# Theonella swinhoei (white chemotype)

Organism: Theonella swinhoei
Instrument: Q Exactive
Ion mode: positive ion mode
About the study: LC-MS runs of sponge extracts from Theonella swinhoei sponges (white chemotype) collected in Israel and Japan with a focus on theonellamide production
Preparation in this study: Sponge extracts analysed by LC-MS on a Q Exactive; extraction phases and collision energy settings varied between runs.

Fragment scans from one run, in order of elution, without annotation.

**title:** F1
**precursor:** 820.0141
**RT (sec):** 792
(817.494 9%)
(817.008 10%)
(815.995 12%)
(815.494 22%)
(808.496 9%)
(804.995 8%)
(803.504 10%)
(802.997 10%)
(801.483 9%)
(799.493 12%)
(791.493 8%)
(790.983 9%)
(632.847 9%)
(296.256 9%)
(278.247 12%)
(267.231 13%)
(263.200 41%)
(230.095 7%)
(223.169 68%)
(191.143 8%)
(184.141 11%)
(183.138 100%)
(165.128 9%)
(151.112 9%)
(147.116 12%)
(125.096 10%)
(123.080 23%)
(121.101 9%)
//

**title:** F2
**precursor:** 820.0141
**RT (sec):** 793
(809.494 7%)
(808.997 17%)
(808.000 8%)
(678.378 9%)
(627.309 9%)
(626.311 20%)
(583.325 7%)
(582.321 29%)
(548.279 9%)
(438.204 9%)
(431.258 16%)
(430.758 24%)
(421.751 22%)
(296.259 9%)
(279.251 9%)
(278.247 49%)
(267.231 20%)
(263.199 33%)
(224.173 18%)
(223.168 100%)
(191.143 7%)
(184.141 8%)
(183.138 73%)
(161.132 16%)
(155.106 9%)
(147.117 10%)
(125.096 8%)
(123.080 18%)
//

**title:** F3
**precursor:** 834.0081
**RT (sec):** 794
(825.508 11%)
(815.001 28%)
(814.495 34%)
(813.998 25%)
(813.499 10%)
(319.262 10%)
(300.136 11%)
(267.232 41%)
(263.200 60%)
(245.189 9%)
(230.095 27%)
(224.172 11%)
(223.169 95%)
(195.138 10%)
(191.143 19%)
(183.138 100%)
(165.127 10%)
(163.111 20%)
(161.132 21%)
(155.106 21%)
(149.132 24%)
(147.116 19%)
(135.117 19%)
(129.091 10%)
(125.096 12%)
(123.081 40%)
(121.101 26%)
(119.085 9%)
//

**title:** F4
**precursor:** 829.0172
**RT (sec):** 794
(810.007 22%)
(809.507 13%)
(808.488 9%)
(807.493 8%)
(785.498 10%)
(634.383 14%)
(626.309 23%)
(583.323 10%)
(582.315 36%)
(438.201 8%)
(431.259 9%)
(430.761 17%)
(421.751 27%)
(394.214 12%)
(296.259 25%)
(279.251 12%)
(278.246 56%)
(267.231 23%)
(263.200 39%)
(230.097 8%)
(228.268 8%)
(224.172 12%)
(223.169 100%)
(183.138 75%)
(155.106 11%)
(149.132 8%)
(123.080 14%)
(121.101 9%)
//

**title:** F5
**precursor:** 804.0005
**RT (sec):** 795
(803.997 90%)
(795.991 82%)
(795.494 100%)
(794.994 78%)
(786.486 14%)
(779.983 18%)
(779.477 45%)
(778.978 32%)
(773.499 10%)
(770.477 13%)
(769.971 37%)
(748.450 12%)
(744.949 11%)
(347.254 10%)
(313.249 7%)
(278.247 11%)
(263.201 18%)
(228.268 44%)
(225.825 7%)
(223.169 69%)
(183.138 36%)
(155.106 8%)
(147.116 7%)
(139.112 5%)
(123.081 8%)
//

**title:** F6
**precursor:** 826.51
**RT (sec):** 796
(809.492 9%)
(808.502 10%)
(783.931 10%)
(769.975 8%)
(342.140 7%)
(296.258 11%)
(278.248 15%)
(267.230 13%)
(263.199 35%)
(230.094 11%)
(228.267 31%)
(224.173 7%)
(223.169 100%)
(219.174 7%)
(205.158 8%)
(195.138 7%)
(187.148 9%)
(183.138 76%)
(181.122 8%)
(165.127 7%)
(161.132 7%)
(159.117 7%)
(155.107 9%)
(147.116 13%)
(137.096 7%)
(129.091 7%)
(123.080 13%)
(121.101 9%)
//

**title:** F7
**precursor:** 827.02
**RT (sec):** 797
(652.396 8%)
(626.310 8%)
(582.314 24%)
(548.279 7%)
(430.758 19%)
(421.754 7%)
(373.273 11%)
(307.226 8%)
(278.248 13%)
(267.231 32%)
(263.200 56%)
(245.190 11%)
(228.268 30%)
(224.172 8%)
(223.168 100%)
(205.159 7%)
(191.143 11%)
(184.141 10%)
(183.138 89%)
(165.127 9%)
(161.132 7%)
(155.106 25%)
(149.132 22%)
(147.116 9%)
(139.111 8%)
(135.116 8%)
(123.080 23%)
(121.101 12%)
//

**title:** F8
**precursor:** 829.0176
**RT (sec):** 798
(827.478 19%)
(809.500 7%)
(809.007 6%)
(807.998 15%)
(806.995 7%)
(678.376 8%)
(627.312 7%)
(626.310 30%)
(583.320 7%)
(582.320 29%)
(438.205 14%)
(431.253 6%)
(430.756 14%)
(421.751 15%)
(373.274 17%)
(267.232 16%)
(263.200 42%)
(228.268 14%)
(224.173 16%)
(223.169 100%)
(191.142 8%)
(184.141 7%)
(183.138 71%)
(161.132 7%)
(155.106 15%)
(149.132 7%)
(147.116 17%)
(123.080 15%)
//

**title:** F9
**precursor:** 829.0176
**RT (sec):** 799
(809.494 8%)
(652.394 8%)
(634.377 9%)
(626.311 35%)
(583.322 7%)
(582.318 40%)
(548.279 8%)
(430.759 8%)
(396.731 7%)
(394.217 8%)
(373.273 13%)
(370.141 8%)
(321.241 7%)
(267.231 27%)
(264.203 8%)
(263.201 53%)
(251.199 8%)
(224.170 8%)
(223.169 100%)
(205.159 11%)
(184.141 9%)
(183.138 89%)
(155.106 9%)
(149.132 8%)
(147.116 9%)
(135.116 10%)
(133.101 7%)
(123.080 25%)
//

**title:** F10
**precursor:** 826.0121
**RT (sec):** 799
(826.011 9%)
(807.998 8%)
(807.488 8%)
(784.489 8%)
(779.487 8%)
(626.309 24%)
(582.322 27%)
(430.759 18%)
(421.753 16%)
(267.232 31%)
(263.199 41%)
(245.189 9%)
(223.169 100%)
(205.158 9%)
(191.142 20%)
(183.137 77%)
(165.127 8%)
(161.132 9%)
(155.106 16%)
(153.054 9%)
(149.132 15%)
(147.117 15%)
(139.111 8%)
(135.117 16%)
(133.101 15%)
(125.096 16%)
(123.080 29%)
(121.101 8%)
//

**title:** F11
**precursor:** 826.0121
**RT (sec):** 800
(824.500 45%)
(824.001 9%)
(816.494 17%)
(815.990 20%)
(815.495 19%)
(806.992 8%)
(806.481 9%)
(805.983 9%)
(804.988 16%)
(802.500 8%)
(799.984 9%)
(792.996 9%)
(791.475 9%)
(267.231 32%)
(263.200 57%)
(223.169 81%)
(191.143 9%)
(183.138 100%)
(175.148 9%)
(161.132 8%)
(155.106 19%)
(153.054 13%)
(149.132 24%)
(147.116 21%)
(135.116 15%)
(129.091 8%)
(123.080 30%)
(121.101 9%)
//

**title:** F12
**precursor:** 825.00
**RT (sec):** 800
(824.995 55%)
(816.497 21%)
(815.989 36%)
(815.489 50%)
(814.988 25%)
(808.997 11%)
(806.488 22%)
(799.991 11%)
(799.483 28%)
(798.981 12%)
(793.493 11%)
(790.472 23%)
(789.975 22%)
(774.457 11%)
(267.231 29%)
(263.200 67%)
(223.169 66%)
(191.143 11%)
(183.138 100%)
(165.127 11%)
(161.132 19%)
(153.055 11%)
(149.132 23%)
(147.116 11%)
(135.116 12%)
(125.096 20%)
(123.081 39%)
(121.101 24%)
//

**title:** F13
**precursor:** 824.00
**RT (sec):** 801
(823.996 57%)
(817.004 19%)
(816.498 27%)
(815.985 24%)
(815.492 30%)
(814.990 33%)
(808.485 22%)
(807.977 22%)
(805.986 12%)
(802.503 23%)
(801.991 23%)
(800.498 21%)
(799.982 10%)
(799.476 27%)
(798.978 23%)
(790.979 30%)
(790.469 29%)
(789.971 26%)
(784.978 11%)
(735.476 10%)
(267.231 23%)
(263.200 46%)
(223.169 63%)
(183.138 100%)
(165.127 11%)
(155.106 13%)
(147.116 11%)
(123.080 24%)
//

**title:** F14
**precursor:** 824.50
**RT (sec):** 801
(824.499 81%)
(816.998 27%)
(816.503 22%)
(815.995 28%)
(815.498 32%)
(814.982 43%)
(808.488 23%)
(806.483 25%)
(801.995 21%)
(800.484 28%)
(799.989 12%)
(799.482 31%)
(798.972 20%)
(791.479 21%)
(790.965 24%)
(790.472 21%)
(789.967 13%)
(782.970 21%)
(774.461 19%)
(267.231 28%)
(263.201 59%)
(223.169 77%)
(183.138 100%)
(149.132 23%)
(147.116 23%)
(139.111 13%)
(135.117 21%)
(123.080 35%)
//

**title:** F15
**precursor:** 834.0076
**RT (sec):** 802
(834.004 30%)
(825.002 19%)
(824.491 34%)
(815.499 22%)
(815.004 70%)
(814.501 37%)
(813.991 33%)
(813.490 11%)
(797.490 10%)
(267.232 40%)
(264.204 18%)
(263.200 51%)
(230.095 18%)
(223.169 78%)
(191.143 20%)
(183.138 100%)
(175.148 10%)
(165.127 11%)
(161.132 10%)
(155.106 21%)
(149.132 20%)
(147.117 22%)
(145.101 10%)
(139.112 11%)
(135.117 20%)
(125.096 10%)
(123.080 36%)
(121.101 19%)
//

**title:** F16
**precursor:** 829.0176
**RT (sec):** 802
(827.493 24%)
(809.503 32%)
(808.998 85%)
(808.505 28%)
(807.996 34%)
(807.495 24%)
(806.987 30%)
(806.498 71%)
(805.994 20%)
(785.506 18%)
(773.495 17%)
(430.753 19%)
(322.971 12%)
(311.251 15%)
(267.232 15%)
(263.200 56%)
(223.169 100%)
(184.141 13%)
(183.138 91%)
(181.123 12%)
(179.887 11%)
(165.127 15%)
(147.117 15%)
(129.091 11%)
(123.095 10%)
(123.080 19%)
(119.085 9%)
//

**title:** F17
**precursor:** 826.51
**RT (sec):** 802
(826.499 53%)
(824.996 20%)
(824.496 9%)
(808.504 8%)
(806.500 24%)
(805.997 28%)
(790.967 8%)
(782.472 8%)
(267.230 38%)
(263.200 53%)
(245.189 11%)
(230.095 11%)
(224.172 10%)
(223.169 91%)
(205.158 9%)
(191.143 21%)
(183.138 100%)
(175.148 8%)
(161.132 9%)
(159.117 9%)
(155.106 18%)
(149.132 21%)
(147.116 20%)
(139.111 11%)
(133.101 8%)
(123.080 31%)
(121.101 17%)
(119.085 10%)
//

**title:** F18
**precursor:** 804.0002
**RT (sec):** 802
(803.997 44%)
(795.492 29%)
(794.991 31%)
(780.482 14%)
(779.981 18%)
(779.478 25%)
(778.979 22%)
(770.975 21%)
(770.481 31%)
(769.979 30%)
(761.469 15%)
(754.465 19%)
(753.964 17%)
(744.956 17%)
(267.232 23%)
(263.200 60%)
(245.189 22%)
(223.169 34%)
(191.143 14%)
(183.138 100%)
(165.127 16%)
(155.106 23%)
(149.132 21%)
(147.116 17%)
(135.116 19%)
(133.101 14%)
(129.091 14%)
(123.080 29%)
//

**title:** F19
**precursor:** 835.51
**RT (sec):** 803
(834.000 33%)
(833.492 27%)
(828.499 12%)
(816.002 30%)
(815.512 77%)
(814.998 100%)
(814.501 94%)
(813.997 98%)
(813.490 26%)
(805.997 10%)
(790.471 13%)
(769.978 11%)
(267.231 33%)
(263.200 41%)
(245.189 13%)
(230.094 24%)
(223.169 83%)
(191.142 14%)
(183.138 96%)
(175.148 10%)
(165.127 10%)
(161.132 10%)
(155.106 14%)
(149.132 11%)
(147.117 15%)
(135.117 11%)
(125.096 13%)
(123.080 35%)
//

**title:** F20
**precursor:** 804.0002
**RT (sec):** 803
(803.994 37%)
(796.496 18%)
(795.489 37%)
(794.471 14%)
(779.983 17%)
(779.478 24%)
(778.977 22%)
(770.483 21%)
(769.971 22%)
(754.465 18%)
(753.962 15%)
(745.451 17%)
(536.243 15%)
(400.153 13%)
(267.231 27%)
(263.200 69%)
(245.190 19%)
(227.179 17%)
(223.168 39%)
(191.142 16%)
(184.141 13%)
(183.138 100%)
(155.106 29%)
(149.132 17%)
(139.111 15%)
(135.117 25%)
(133.101 16%)
(123.080 29%)
//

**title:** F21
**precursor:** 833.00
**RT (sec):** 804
(832.994 45%)
(831.438 36%)
(824.995 17%)
(824.490 37%)
(823.998 25%)
(815.487 19%)
(810.512 19%)
(809.498 21%)
(612.331 11%)
(267.231 38%)
(263.199 65%)
(245.189 21%)
(230.095 31%)
(223.169 89%)
(219.174 11%)
(191.142 11%)
(183.138 100%)
(175.148 20%)
(161.132 17%)
(155.106 23%)
(149.132 23%)
(147.117 20%)
(145.101 11%)
(135.117 21%)
(129.091 11%)
(123.081 46%)
(121.101 22%)
(119.085 11%)
//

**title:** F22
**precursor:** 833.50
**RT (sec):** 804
(833.502 47%)
(831.446 11%)
(824.999 17%)
(824.508 32%)
(823.993 19%)
(815.489 18%)
(813.993 10%)
(813.489 25%)
(812.991 35%)
(798.990 14%)
(790.474 19%)
(373.275 10%)
(267.231 29%)
(263.200 41%)
(245.189 10%)
(230.095 25%)
(223.169 90%)
(215.163 10%)
(191.142 23%)
(183.138 100%)
(165.127 10%)
(161.132 21%)
(155.106 11%)
(149.132 19%)
(147.117 10%)
(129.091 20%)
(123.080 37%)
(121.101 21%)
//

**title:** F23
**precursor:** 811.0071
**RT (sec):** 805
(808.500 13%)
(787.492 14%)
(786.983 18%)
(267.231 40%)
(263.199 44%)
(245.189 11%)
(223.169 94%)
(187.147 13%)
(183.138 100%)
(181.220 8%)
(181.122 9%)
(179.845 7%)
(179.106 10%)
(165.127 9%)
(163.111 9%)
(155.107 11%)
(151.111 7%)
(149.132 15%)
(139.112 9%)
(135.117 9%)
(133.101 7%)
(131.152 6%)
(123.080 21%)
(121.101 9%)
//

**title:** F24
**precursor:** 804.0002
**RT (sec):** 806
(803.999 26%)
(796.493 25%)
(795.994 18%)
(795.488 28%)
(794.993 23%)
(779.984 18%)
(779.477 20%)
(770.475 22%)
(769.977 9%)
(761.470 9%)
(754.464 10%)
(745.456 19%)
(610.310 9%)
(400.155 9%)
(267.231 19%)
(263.200 58%)
(245.190 23%)
(223.169 43%)
(191.143 10%)
(184.141 9%)
(183.138 100%)
(161.132 10%)
(155.106 24%)
(149.132 11%)
(147.116 23%)
(139.112 16%)
(135.116 21%)
(123.080 34%)
//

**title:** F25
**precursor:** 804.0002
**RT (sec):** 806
(803.994 14%)
(796.490 13%)
(795.993 10%)
(795.488 29%)
(794.982 26%)
(779.983 12%)
(779.485 11%)
(770.977 32%)
(754.466 13%)
(744.956 10%)
(536.249 10%)
(263.200 72%)
(245.189 13%)
(227.178 13%)
(223.169 55%)
(219.174 10%)
(205.159 11%)
(191.143 12%)
(187.149 11%)
(183.138 100%)
(163.111 10%)
(161.132 13%)
(159.116 10%)
(155.106 22%)
(149.132 11%)
(139.111 12%)
(135.116 24%)
(123.080 38%)
//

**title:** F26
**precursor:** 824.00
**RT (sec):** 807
(823.998 60%)
(817.002 30%)
(816.502 49%)
(815.994 51%)
(815.491 64%)
(814.990 60%)
(806.988 35%)
(806.487 23%)
(805.976 20%)
(802.002 43%)
(800.993 26%)
(800.488 34%)
(799.987 39%)
(798.980 27%)
(791.989 19%)
(791.477 30%)
(790.979 26%)
(790.470 24%)
(789.973 24%)
(781.470 13%)
(683.387 24%)
(681.880 26%)
(267.231 24%)
(263.200 45%)
(223.169 61%)
(183.138 100%)
(147.117 13%)
(123.080 25%)
//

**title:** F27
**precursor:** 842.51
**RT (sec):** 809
(841.005 8%)
(826.450 8%)
(824.455 8%)
(822.496 35%)
(822.002 32%)
(807.494 7%)
(774.426 7%)
(610.311 9%)
(444.754 8%)
(441.322 9%)
(405.301 10%)
(373.272 8%)
(310.275 34%)
(307.226 7%)
(292.262 24%)
(267.231 24%)
(263.200 35%)
(230.096 16%)
(224.173 17%)
(223.169 100%)
(215.163 8%)
(205.158 7%)
(184.142 8%)
(183.137 91%)
(165.127 14%)
(155.106 16%)
(147.117 10%)
(123.080 23%)
//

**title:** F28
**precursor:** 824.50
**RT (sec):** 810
(822.492 12%)
(816.497 26%)
(816.000 27%)
(815.494 38%)
(814.991 54%)
(808.512 14%)
(807.518 30%)
(806.990 15%)
(805.987 24%)
(800.997 15%)
(799.978 25%)
(798.978 14%)
(790.467 35%)
(681.878 13%)
(517.373 37%)
(310.273 90%)
(292.263 100%)
(267.232 35%)
(263.200 46%)
(230.097 23%)
(223.169 70%)
(217.179 30%)
(183.138 95%)
(177.112 52%)
(173.154 28%)
(133.086 77%)
(123.080 27%)
(117.091 14%)
//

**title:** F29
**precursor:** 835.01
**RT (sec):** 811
(833.500 14%)
(827.985 12%)
(815.500 17%)
(814.996 26%)
(814.504 31%)
(813.995 18%)
(813.490 36%)
(310.272 61%)
(307.227 11%)
(300.141 10%)
(292.262 54%)
(267.230 11%)
(263.200 18%)
(245.188 11%)
(230.095 15%)
(224.172 11%)
(223.168 100%)
(187.148 12%)
(184.142 10%)
(183.138 79%)
(165.127 11%)
(161.132 13%)
(155.106 13%)
(147.117 11%)
(135.116 10%)
(125.096 9%)
(123.080 16%)
(121.101 15%)
//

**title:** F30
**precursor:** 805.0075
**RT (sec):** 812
(805.005 100%)
(797.501 23%)
(797.002 41%)
(796.501 76%)
(795.999 54%)
(788.496 10%)
(787.997 18%)
(787.496 29%)
(786.994 27%)
(780.990 21%)
(780.487 31%)
(779.987 26%)
(771.989 11%)
(771.484 29%)
(770.977 20%)
(762.479 11%)
(755.468 9%)
(746.461 9%)
(663.891 16%)
(663.389 23%)
(662.886 22%)
(640.879 8%)
(612.347 14%)
(310.274 11%)
(292.262 9%)
(263.200 26%)
(223.169 21%)
(183.138 30%)
//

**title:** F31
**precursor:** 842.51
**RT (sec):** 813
(825.464 21%)
(824.457 34%)
(822.498 16%)
(821.997 18%)
(748.410 17%)
(724.373 9%)
(599.271 17%)
(598.266 31%)
(540.227 8%)
(475.339 7%)
(443.319 8%)
(441.320 25%)
(373.273 9%)
(339.255 7%)
(310.273 22%)
(292.262 16%)
(267.231 9%)
(263.200 38%)
(251.199 8%)
(224.172 17%)
(223.169 100%)
(184.141 10%)
(183.138 91%)
(165.128 7%)
(155.106 9%)
(147.116 10%)
(123.080 17%)
(121.101 15%)
//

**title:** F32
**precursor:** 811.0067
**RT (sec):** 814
(811.002 39%)
(803.511 17%)
(802.996 15%)
(802.502 19%)
(801.999 33%)
(794.494 10%)
(788.998 13%)
(777.478 14%)
(776.983 20%)
(752.953 11%)
(751.956 11%)
(669.393 13%)
(310.274 45%)
(292.263 38%)
(267.232 62%)
(263.200 56%)
(245.189 11%)
(223.169 85%)
(205.158 12%)
(191.142 11%)
(183.138 100%)
(179.143 10%)
(161.131 10%)
(155.106 13%)
(145.101 14%)
(129.091 11%)
(123.080 15%)
(121.101 14%)
//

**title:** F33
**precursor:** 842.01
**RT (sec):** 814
(842.000 8%)
(825.472 8%)
(824.461 19%)
(821.999 8%)
(610.312 14%)
(598.260 15%)
(540.229 14%)
(475.342 7%)
(441.321 18%)
(405.300 8%)
(339.249 13%)
(292.264 6%)
(267.231 14%)
(263.200 37%)
(261.183 7%)
(230.094 6%)
(224.173 19%)
(223.169 100%)
(215.164 7%)
(184.142 6%)
(183.138 85%)
(175.148 6%)
(165.127 7%)
(163.111 7%)
(155.106 8%)
(147.116 7%)
(139.111 7%)
(123.080 17%)
//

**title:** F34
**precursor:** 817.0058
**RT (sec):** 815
(817.001 21%)
(807.996 21%)
(794.494 23%)
(794.001 21%)
(792.995 10%)
(791.987 8%)
(758.463 9%)
(536.241 10%)
(452.221 10%)
(280.263 17%)
(267.231 26%)
(263.200 60%)
(245.190 8%)
(227.179 8%)
(223.168 68%)
(191.143 9%)
(184.141 11%)
(183.138 100%)
(177.127 8%)
(163.111 10%)
(159.116 17%)
(155.106 18%)
(149.132 10%)
(147.116 20%)
(139.111 7%)
(135.116 17%)
(123.080 25%)
(121.101 10%)
//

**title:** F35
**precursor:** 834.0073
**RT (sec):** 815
(833.996 11%)
(815.001 43%)
(814.501 20%)
(813.993 19%)
(797.518 6%)
(777.305 39%)
(752.236 6%)
(679.909 6%)
(580.370 9%)
(496.208 8%)
(467.285 7%)
(427.752 6%)
(307.225 9%)
(280.262 19%)
(267.230 19%)
(263.200 27%)
(224.172 10%)
(223.169 100%)
(191.142 7%)
(184.141 7%)
(183.138 75%)
(165.127 7%)
(163.112 6%)
(155.106 9%)
(147.116 7%)
(135.117 8%)
(129.090 6%)
(123.080 26%)
//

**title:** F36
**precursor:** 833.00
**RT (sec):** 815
(832.990 17%)
(831.447 23%)
(817.393 7%)
(812.993 10%)
(811.008 9%)
(810.509 21%)
(741.445 7%)
(690.375 10%)
(280.262 9%)
(267.232 26%)
(265.216 7%)
(263.201 32%)
(245.190 7%)
(230.096 10%)
(223.169 100%)
(183.137 92%)
(175.148 7%)
(165.127 8%)
(163.111 10%)
(161.132 17%)
(155.106 9%)
(149.132 22%)
(147.117 17%)
(135.116 9%)
(133.101 7%)
(125.096 8%)
(123.080 37%)
(121.101 18%)
//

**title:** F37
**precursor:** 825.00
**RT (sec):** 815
(824.997 14%)
(823.498 9%)
(817.501 15%)
(803.998 11%)
(803.510 16%)
(802.999 27%)
(802.500 16%)
(801.496 11%)
(801.000 10%)
(612.325 8%)
(517.377 9%)
(310.274 11%)
(307.224 12%)
(280.263 27%)
(267.231 15%)
(263.200 43%)
(230.095 42%)
(223.169 90%)
(183.138 100%)
(161.132 9%)
(155.106 16%)
(153.054 10%)
(149.132 8%)
(147.117 11%)
(139.111 12%)
(133.085 14%)
(123.080 26%)
(121.101 8%)
//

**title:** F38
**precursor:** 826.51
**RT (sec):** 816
(819.492 4%)
(818.989 3%)
(818.013 8%)
(807.004 20%)
(806.500 82%)
(806.001 100%)
(804.009 3%)
(803.490 3%)
(803.005 4%)
(797.493 3%)
(796.988 7%)
(373.274 3%)
(310.276 3%)
(292.263 4%)
(280.263 10%)
(267.231 4%)
(263.200 12%)
(230.095 10%)
(224.172 3%)
(223.168 25%)
(191.143 3%)
(183.137 23%)
(177.128 3%)
(161.133 3%)
(155.106 3%)
(133.101 4%)
(123.080 9%)
(121.101 3%)
//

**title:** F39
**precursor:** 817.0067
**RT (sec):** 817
(817.002 27%)
(809.001 16%)
(808.503 18%)
(807.999 16%)
(795.495 14%)
(794.999 16%)
(794.494 29%)
(794.002 21%)
(792.486 14%)
(791.983 16%)
(776.462 15%)
(767.466 15%)
(758.454 16%)
(536.241 16%)
(267.231 25%)
(263.200 53%)
(245.190 19%)
(223.169 49%)
(191.143 18%)
(184.141 17%)
(183.138 100%)
(159.116 17%)
(155.106 16%)
(149.132 14%)
(147.116 21%)
(139.111 16%)
(135.117 16%)
(123.080 30%)
//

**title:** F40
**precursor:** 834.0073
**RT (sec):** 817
(832.455 21%)
(813.995 27%)
(813.491 7%)
(812.985 7%)
(690.378 18%)
(646.387 7%)
(267.231 27%)
(263.200 30%)
(245.189 9%)
(230.095 9%)
(224.172 8%)
(223.169 100%)
(209.152 6%)
(191.143 8%)
(184.142 8%)
(183.138 96%)
(175.147 8%)
(163.112 7%)
(161.132 6%)
(155.106 20%)
(151.111 6%)
(149.132 10%)
(147.116 18%)
(135.116 8%)
(129.091 7%)
(125.096 6%)
(123.080 35%)
(121.101 19%)
//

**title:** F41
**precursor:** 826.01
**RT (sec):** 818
(826.010 5%)
(824.483 11%)
(818.495 4%)
(815.990 4%)
(815.492 10%)
(806.500 39%)
(806.001 100%)
(803.499 4%)
(803.004 11%)
(801.987 4%)
(796.997 6%)
(791.985 4%)
(783.955 5%)
(775.960 4%)
(614.345 4%)
(267.231 14%)
(263.200 22%)
(245.189 6%)
(230.095 20%)
(224.172 4%)
(223.169 32%)
(215.164 4%)
(186.106 5%)
(183.138 32%)
(155.106 5%)
(147.116 10%)
(125.096 4%)
(123.080 13%)
//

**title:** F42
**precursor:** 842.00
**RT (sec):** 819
(821.999 8%)
(654.306 7%)
(610.310 15%)
(444.754 22%)
(441.319 13%)
(435.750 7%)
(423.313 6%)
(405.297 8%)
(373.271 8%)
(289.215 5%)
(267.232 23%)
(263.200 28%)
(261.185 5%)
(251.199 7%)
(224.172 8%)
(223.169 100%)
(215.163 7%)
(205.158 7%)
(187.148 7%)
(184.141 8%)
(183.137 79%)
(163.147 6%)
(155.107 7%)
(151.111 6%)
(147.116 7%)
(129.091 13%)
(125.096 5%)
(123.080 25%)
//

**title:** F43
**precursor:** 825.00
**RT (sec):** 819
(824.989 50%)
(823.478 12%)
(817.000 11%)
(816.499 30%)
(815.992 23%)
(808.488 9%)
(802.993 10%)
(802.493 9%)
(802.005 10%)
(798.979 12%)
(797.455 9%)
(791.476 9%)
(751.974 8%)
(673.871 9%)
(267.231 32%)
(263.199 51%)
(230.095 60%)
(223.168 100%)
(219.174 8%)
(186.106 32%)
(183.138 77%)
(165.128 9%)
(149.132 14%)
(147.117 9%)
(133.101 9%)
(129.091 8%)
(123.080 28%)
(121.101 10%)
//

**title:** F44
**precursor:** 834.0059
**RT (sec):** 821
(834.000 13%)
(832.456 16%)
(814.001 37%)
(813.503 11%)
(813.000 17%)
(731.341 10%)
(289.215 10%)
(267.232 28%)
(263.199 44%)
(261.184 10%)
(245.190 14%)
(230.095 14%)
(223.169 100%)
(191.143 9%)
(184.141 8%)
(183.138 91%)
(181.121 9%)
(175.148 10%)
(165.127 9%)
(163.111 12%)
(161.132 8%)
(155.106 10%)
(151.112 8%)
(147.117 14%)
(139.112 9%)
(123.080 48%)
(121.101 8%)
(119.085 10%)
//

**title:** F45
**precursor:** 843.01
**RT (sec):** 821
(841.484 53%)
(823.005 33%)
(822.497 19%)
(821.992 18%)
(654.304 17%)
(610.314 8%)
(576.274 7%)
(466.200 8%)
(444.755 14%)
(441.316 7%)
(435.751 8%)
(405.299 8%)
(373.274 14%)
(267.231 20%)
(263.200 36%)
(224.172 21%)
(223.169 100%)
(215.163 6%)
(191.143 6%)
(183.137 75%)
(177.164 6%)
(175.148 6%)
(165.127 9%)
(161.132 7%)
(155.106 6%)
(149.132 6%)
(125.096 7%)
(123.080 22%)
//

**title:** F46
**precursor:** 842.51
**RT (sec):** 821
(842.498 24%)
(840.476 5%)
(822.999 7%)
(822.499 17%)
(821.997 16%)
(655.310 5%)
(654.305 16%)
(610.305 13%)
(475.340 5%)
(445.261 10%)
(444.756 5%)
(441.327 13%)
(436.252 6%)
(435.745 6%)
(373.275 11%)
(267.231 16%)
(263.199 32%)
(245.190 7%)
(224.172 7%)
(223.169 100%)
(191.143 5%)
(184.140 5%)
(183.138 69%)
(161.132 6%)
(155.106 17%)
(147.117 7%)
(125.096 5%)
(123.080 22%)
//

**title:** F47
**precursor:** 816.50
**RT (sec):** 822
(816.503 58%)
(809.004 9%)
(808.504 7%)
(807.980 9%)
(795.507 21%)
(795.003 49%)
(794.498 60%)
(793.999 100%)
(792.996 9%)
(785.498 8%)
(739.868 6%)
(666.354 6%)
(267.232 9%)
(263.200 21%)
(230.096 10%)
(224.172 6%)
(223.169 31%)
(191.143 6%)
(186.106 5%)
(184.142 5%)
(183.138 40%)
(171.115 4%)
(165.127 4%)
(149.131 5%)
(147.117 5%)
(145.101 4%)
(125.096 4%)
(123.080 7%)
//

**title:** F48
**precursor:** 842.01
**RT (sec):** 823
(821.996 21%)
(654.303 20%)
(610.301 16%)
(466.201 13%)
(444.755 17%)
(441.319 7%)
(435.749 20%)
(405.299 7%)
(373.273 14%)
(307.227 7%)
(267.231 22%)
(263.200 33%)
(245.189 7%)
(227.178 8%)
(224.172 8%)
(223.169 100%)
(215.163 7%)
(205.158 6%)
(191.143 8%)
(184.141 15%)
(183.138 88%)
(165.127 7%)
(163.111 7%)
(155.106 19%)
(149.132 8%)
(147.116 15%)
(139.111 8%)
(123.080 24%)
//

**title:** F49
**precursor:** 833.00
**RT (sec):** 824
(831.454 41%)
(813.000 12%)
(812.495 9%)
(812.021 8%)
(810.510 25%)
(450.202 8%)
(411.737 9%)
(267.231 35%)
(263.200 38%)
(245.189 11%)
(224.172 12%)
(223.169 100%)
(219.174 8%)
(191.143 13%)
(183.138 88%)
(175.148 8%)
(165.127 10%)
(163.112 9%)
(161.132 11%)
(155.106 12%)
(149.132 12%)
(147.116 19%)
(139.111 8%)
(135.116 8%)
(133.101 10%)
(125.096 8%)
(123.080 69%)
(121.101 8%)
//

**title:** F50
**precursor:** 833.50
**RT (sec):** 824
(831.440 12%)
(812.499 12%)
(695.802 8%)
(436.761 7%)
(405.301 10%)
(267.231 34%)
(264.203 8%)
(263.200 42%)
(261.185 9%)
(245.190 12%)
(224.172 27%)
(223.169 96%)
(205.158 9%)
(191.142 10%)
(187.148 8%)
(183.137 100%)
(179.143 8%)
(175.148 10%)
(163.111 11%)
(161.132 9%)
(159.116 10%)
(155.106 15%)
(149.132 12%)
(147.116 15%)
(129.091 9%)
(125.096 15%)
(123.080 65%)
(121.101 11%)
//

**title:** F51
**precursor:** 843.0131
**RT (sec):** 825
(841.488 31%)
(834.542 7%)
(823.505 69%)
(823.007 66%)
(822.500 20%)
(821.993 29%)
(813.493 8%)
(654.302 20%)
(610.311 22%)
(444.755 18%)
(435.750 8%)
(267.231 20%)
(264.203 7%)
(263.200 29%)
(245.189 8%)
(224.172 11%)
(223.169 100%)
(215.163 8%)
(191.142 8%)
(183.138 88%)
(179.142 7%)
(163.112 7%)
(161.132 7%)
(155.106 11%)
(149.132 11%)
(147.116 8%)
(123.080 18%)
(121.101 7%)
//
